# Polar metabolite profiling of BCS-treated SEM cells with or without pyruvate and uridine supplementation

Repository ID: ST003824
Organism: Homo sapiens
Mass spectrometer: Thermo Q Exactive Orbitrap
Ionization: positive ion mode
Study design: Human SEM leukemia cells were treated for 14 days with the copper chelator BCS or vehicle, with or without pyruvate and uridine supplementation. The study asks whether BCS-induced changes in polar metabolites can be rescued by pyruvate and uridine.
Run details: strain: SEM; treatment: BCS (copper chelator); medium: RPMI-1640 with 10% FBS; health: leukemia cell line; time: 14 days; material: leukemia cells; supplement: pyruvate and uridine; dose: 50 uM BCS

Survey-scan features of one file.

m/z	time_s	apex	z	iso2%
764.729	1082	3.3e6	1	-
720.769	1082	3.3e6	1	-
804.752	1082	2.4e6	-	-
698.759	1082	2.3e6	1	16
928.753	1082	1.8e6	1	-
826.733	1082	1.6e6	1	-
844.765	1082	1.5e6	-	-
541.819	1082	1.3e6	1	-
603.818	1082	1.2e6	-	-
707.805	1082	1.2e6	-	-
696.813	1082	1.1e6	-	-
718.797	1082	1.0e6	-	-
791.786	1082	1.0e6	-	-
875.768	1082	1.0e6	-	-
886.758	1082	1.0e6	-	-
623.823	1082	9.5e5	-	-
634.815	1082	9.1e5	-	-
612.832	1082	8.6e5	-	-
687.794	1082	8.4e5	-	-
870.694	1082	7.4e5	-	-
910.717	1082	7.4e5	-	-
550.838	1082	7.2e5	-	-
667.790	1082	7.2e5	-	-
853.784	1082	7.1e5	-	-
824.760	1082	6.5e5	-	-
539.846	1082	6.4e5	-	-
897.750	1082	6.0e5	-	-
168.946	1084	3.3e7	1	-
402.880	1084	1.1e7	1	-
296.917	1084	6.2e6	1	3
570.844	1084	5.0e6	1	-
654.825	1084	4.3e6	1	5
676.803	1084	4.3e6	1	5
698.786	1084	4.3e6	-	-
782.767	1084	2.7e6	1	5
212.935	1084	1.8e6	-	-
625.781	1084	1.2e6	-	-
711.750	1084	1.2e6	-	-
950.730	1084	1.2e6	1	-
678.761	1084	1.1e6	1	-
656.798	1084	1.0e6	-	-
731.747	1084	1.0e6	-	-
727.815	1084	8.1e5	-	-
769.803	1084	7.0e5	-	-
424.863	1085	1.2e7	1	-
420.865	1085	3.8e6	1	-
354.893	1085	2.6e6	-	-
822.788	1085	2.2e6	-	-
906.770	1085	2.2e6	1	-
128.948	1085	1.9e6	-	-
605.790	1085	1.5e6	-	-
665.817	1085	1.3e6	-	-
884.786	1085	1.1e6	1	-
694.840	1085	8.4e5	-	-
645.806	1085	8.4e5	-	-
499.826	1085	8.2e5	-	-
848.711	1085	7.9e5	-	-
948.758	1085	7.2e5	1	-
811.797	1085	7.1e5	-	-
866.751	1085	7.0e5	-	-
740.780	1085	6.7e5	-	-
234.905	1085	6.6e5	-	-
274.894	1085	6.3e5	-	-
519.838	1085	6.2e5	-	-
632.842	1087	2.7e6	-	-
548.865	1087	2.4e6	1	-
738.806	1087	2.3e6	1	6
716.823	1087	2.1e6	-	-
130.957	1087	1.8e6	-	-
128.957	1087	1.7e6	-	-
358.891	1087	1.5e6	-	-
990.752	1087	1.4e6	1	-
954.676	1087	1.4e6	1	-
917.762	1087	9.6e5	-	-
581.835	1087	9.3e5	-	-
802.778	1087	9.1e5	1	-
749.793	1087	8.9e5	-	-
932.699	1087	8.9e5	-	-
583.808	1087	8.6e5	-	-
729.788	1087	7.9e5	-	-
771.776	1087	7.7e5	-	-
466.839	1087	7.5e5	-	-
157.083	1087	7.1e5	-	-
526.882	1088	2.8e6	-	-
800.805	1088	1.2e6	-	-
968.768	1088	9.7e5	-	-
855.757	1088	6.0e5	-	-
780.795	1090	8.5e5	1	-
864.776	1091	8.8e5	-	-
128.991	1094	6.9e5	-	-
118.086	1097	1.3e6	-	-
356.854	1107	1.1e6	1	-
396.846	1107	7.9e5	-	-
250.891	1109	3.3e6	1	7
290.883	1109	2.4e6	1	6
144.927	1110	1.4e7	1	6
184.920	1110	1.7e6	-	-
160.901	1112	5.4e6	-	-
306.857	1112	8.7e5	-	-
266.865	1113	1.4e6	1	14
78.955	1115	1.6e6	-	-
200.894	1115	9.6e5	-	-
160.901	1117	9.7e6	1	14
178.873	1117	1.1e6	-	-
282.839	1118	1.1e6	1	22
94.929	1120	2.9e6	-	-
216.867	1120	6.3e5	-	-
298.812	1121	8.9e5	1	28
176.875	1123	7.1e6	1	22
144.927	1146	1.1e6	-	-
128.953	1160	9.6e5	-	-
118.086	1171	1.5e6	1	-
135.101	1171	6.2e5	-	-
212.095	1176	1.3e6	-	-
